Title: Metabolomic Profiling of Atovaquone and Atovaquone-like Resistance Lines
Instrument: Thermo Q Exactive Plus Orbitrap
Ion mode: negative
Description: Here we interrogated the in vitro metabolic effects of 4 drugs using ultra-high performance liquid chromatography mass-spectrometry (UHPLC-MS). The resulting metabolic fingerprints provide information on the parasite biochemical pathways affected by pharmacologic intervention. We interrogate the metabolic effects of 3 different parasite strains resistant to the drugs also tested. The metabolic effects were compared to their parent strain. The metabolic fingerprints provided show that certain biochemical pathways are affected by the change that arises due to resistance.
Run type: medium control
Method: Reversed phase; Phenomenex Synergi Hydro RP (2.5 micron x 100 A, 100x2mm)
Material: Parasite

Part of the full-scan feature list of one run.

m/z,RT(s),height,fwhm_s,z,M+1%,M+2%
402.250,871,1.5e5,9,1,23,-
318.229,872,2.8e5,10,-,-,-
247.116,872,2.1e5,12,-,-,-
249.112,872,1.4e5,8,-,-,-
246.120,872,1.3e5,12,-,-,-
279.052,872,1.2e5,7,-,-,-
258.139,872,8.8e4,8,-,-,-
335.207,872,8.4e4,8,-,-,-
323.109,873,4.0e5,10,1,16,-
202.113,873,2.4e5,12,-,-,-
183.102,873,2.4e5,10,-,-,-
423.198,873,1.9e5,7,1,19,-
255.090,873,1.9e5,10,-,-,-
535.242,873,1.4e5,7,1,22,41
343.098,873,9.9e4,8,-,-,-
244.080,873,9.0e4,9,-,-,-
326.202,873,4.4e5,6,-,-,-
259.136,873,3.6e5,9,1,16,-
257.080,873,2.1e5,9,-,-,-
204.109,873,1.8e5,9,-,-,-
517.269,873,1.5e5,6,1,30,-
213.111,873,9.4e4,10,-,-,-
205.105,874,6.5e5,9,-,-,-
317.092,874,3.9e5,10,1,16,-
358.224,874,3.3e5,16,-,-,-
317.197,874,2.8e5,7,1,16,-
523.286,874,2.2e5,6,1,27,-
279.061,874,1.4e5,7,-,-,-
417.181,874,1.2e5,7,-,-,-
333.192,874,1.2e5,10,-,-,-
399.095,874,9.2e4,12,-,-,-
167.071,874,9.2e4,10,-,-,-
159.139,874,1.2e5,7,-,-,-
339.179,875,3.4e5,7,1,18,-
159.067,875,1.5e5,8,-,-,-
159.121,875,1.2e5,8,-,-,-
239.090,876,4.3e5,10,1,15,-
446.349,876,3.5e5,6,1,27,-
221.120,876,2.2e5,10,-,-,-
378.156,876,1.2e5,4,-,-,-
468.330,876,1.2e5,7,-,-,-
192.067,876,1.1e5,8,-,-,-
158.817,876,1.1e5,5,-,-,-
386.255,876,9.6e4,17,-,-,-
180.103,876,8.8e4,40,-,-,-
240.028,876,8.7e4,6,-,-,-
159.123,877,3.6e5,6,-,-,-
315.181,877,3.1e5,6,1,20,-
322.215,877,2.6e5,8,-,-,-
258.135,877,1.8e5,19,-,-,-
254.022,877,1.4e5,6,-,-,-
146.061,877,1.0e5,6,-,-,-
337.163,877,2.3e5,5,1,22,-
237.074,878,2.5e5,6,-,-,-
368.242,878,1.2e5,6,-,-,-
144.045,878,9.9e4,6,-,-,-
111.082,878,4.9e5,22,1,9,-
186.077,878,1.3e5,18,-,-,-
324.212,878,9.6e4,6,-,-,-
384.239,879,1.3e5,10,-,-,-
301.166,879,8.8e4,5,-,-,-
231.087,879,1.5e5,8,-,-,-
309.093,879,1.2e5,10,-,-,-
203.046,880,2.6e5,6,-,-,-
401.338,880,2.0e5,15,1,31,-
313.183,880,2.0e5,7,1,19,-
313.163,880,1.8e5,5,-,-,-
303.076,880,1.1e5,8,-,-,-
291.181,881,3.9e5,6,1,17,-
213.074,881,1.8e5,6,-,-,-
181.064,881,1.7e5,7,-,-,-
189.094,881,1.4e5,8,-,-,-
196.134,881,1.0e5,13,-,-,-
344.208,881,1.3e5,9,-,-,-
143.108,882,4.7e5,13,1,10,25
251.111,882,1.8e5,10,-,-,-
250.115,882,8.9e4,10,-,-,-
374.255,882,6.4e5,9,1,19,-
321.232,882,2.3e5,29,-,-,-
316.213,883,1.9e5,13,1,16,-
403.281,884,1.2e5,11,-,-,-
260.106,884,2.2e5,9,1,20,-
188.035,885,4.6e5,6,1,12,-
279.148,885,4.0e5,14,1,13,32
143.071,885,3.1e5,15,1,7,52
226.070,885,2.8e5,8,-,-,-
253.144,885,1.5e5,8,1,18,-
116.051,885,1.0e5,5,-,-,-
118.030,885,1.3e5,5,-,-,-
197.082,885,9.0e4,11,-,-,-
267.137,887,9.6e4,18,-,-,-
234.090,889,3.5e5,44,-,-,-
242.213,889,3.3e5,10,-,-,-
152.072,889,8.5e4,16,-,-,-
197.082,890,1.9e5,9,-,-,-
188.093,890,1.5e5,8,-,-,-
191.092,890,1.2e5,22,-,-,-
204.124,890,1.1e5,50,-,-,-
128.108,890,9.7e4,7,-,-,-
236.087,891,1.3e5,44,-,-,-
328.249,892,1.7e5,11,1,23,-
184.134,892,8.7e4,16,-,-,-
217.072,892,1.1e5,8,-,-,-
189.077,894,2.4e5,12,1,10,-
240.124,894,2.2e5,11,1,15,-
180.034,895,2.0e5,6,-,-,-
280.113,895,1.2e5,13,-,-,-
168.103,896,4.4e5,10,1,9,-
278.116,896,3.7e5,14,-,-,-
194.095,896,1.9e5,27,-,-,-
125.061,896,1.3e5,10,-,-,-
196.025,896,1.3e5,8,-,-,-
390.286,896,1.0e5,10,1,25,-
268.150,897,2.4e5,10,1,14,-
137.024,897,2.3e5,7,-,-,-
267.156,898,1.0e5,10,-,-,-
261.134,898,1.0e5,7,-,-,-
252.085,898,8.6e4,7,-,-,-
272.223,899,1.1e5,10,1,19,-
203.093,900,1.6e5,11,-,-,-
154.051,900,2.9e5,6,-,-,-
375.279,900,2.7e5,9,1,22,36
227.129,900,1.9e5,6,-,-,-
142.124,900,1.5e5,13,-,-,-
131.944,900,1.3e5,51,-,-,-
132.923,900,1.3e5,41,-,-,-
116.929,901,5.8e5,39,-,-,-
314.234,901,3.7e5,7,1,19,-
368.154,901,2.8e5,16,1,13,-
137.061,901,2.2e5,10,-,-,-
171.103,901,1.6e5,46,-,-,-
116.921,901,1.5e5,32,-,-,-
202.108,901,1.5e5,22,-,-,-
296.184,901,1.4e5,28,-,-,-
142.087,901,1.3e5,11,-,-,-
178.973,901,1.3e5,43,-,-,-
197.082,901,9.2e4,3,-,-,-
118.993,901,5.1e5,7,-,-,-
259.166,901,2.2e5,12,1,14,-
198.054,901,1.1e5,34,-,-,-
191.092,901,1.1e5,10,-,-,-
232.119,902,1.3e5,12,-,-,-
115.076,903,1.8e5,10,-,-,-
185.082,904,6.8e5,8,1,10,-
160.098,904,1.1e5,7,-,-,-
256.228,905,9.6e4,13,-,-,-
250.121,906,5.5e5,11,1,12,31
175.061,906,1.6e5,7,-,-,-
346.143,906,1.1e5,8,-,-,-
153.103,906,6.2e5,10,1,8,-
260.150,906,2.0e5,31,1,12,-
213.077,906,1.0e5,7,-,-,-
391.274,908,2.8e5,16,1,20,30
262.121,908,4.0e5,11,1,14,34
225.062,908,8.5e4,10,-,-,-
303.193,909,4.2e5,11,1,18,-
286.166,909,3.7e5,17,1,14,-
157.051,909,2.0e5,15,-,-,-
164.035,909,8.8e4,7,-,-,-
129.092,909,5.7e5,9,1,6,-
165.041,909,9.5e4,2,-,-,-
406.068,911,1.3e5,5,1,19,-
222.041,912,9.0e4,6,-,-,-
226.145,914,6.0e5,26,1,12,-
357.276,914,2.1e5,16,1,18,-
200.093,914,1.9e5,11,-,-,-
138.092,914,1.7e5,9,-,-,-
191.092,914,1.1e5,20,-,-,-
333.232,914,1.0e5,11,-,-,-
282.148,914,4.5e5,12,-,-,-
391.310,914,2.6e5,17,1,28,-
274.153,914,1.9e5,24,-,-,-
214.109,914,1.3e5,23,-,-,-
231.127,914,9.8e4,10,-,-,-
263.153,914,8.8e4,10,-,-,-
273.182,916,1.0e5,19,-,-,-
195.150,917,4.4e5,13,1,12,-
272.155,917,3.0e5,23,-,-,-
302.161,917,2.3e5,10,1,14,-
415.354,917,1.8e5,16,-,-,-
210.090,917,1.8e5,10,-,-,-
296.223,917,1.4e5,12,-,-,-
282.207,917,1.4e5,13,-,-,-
267.138,917,8.5e4,16,-,-,-
287.198,917,2.0e5,16,1,15,-
284.145,917,1.5e5,11,-,-,-
212.093,917,1.5e5,24,-,-,-
244.192,917,1.1e5,21,-,-,-
197.082,917,9.2e4,25,-,-,-
288.145,917,8.4e4,19,-,-,-
388.271,918,2.9e5,12,-,-,-
301.250,918,1.5e5,13,-,-,-
272.150,918,1.2e5,25,-,-,-
515.406,918,9.4e4,7,-,-,-
393.307,918,9.4e4,16,-,-,-
332.208,918,1.2e5,19,-,-,-
141.092,919,4.8e5,20,-,-,-
316.213,919,2.9e5,10,1,19,-
368.130,919,9.7e4,24,-,-,-
411.396,920,2.2e5,14,-,-,-
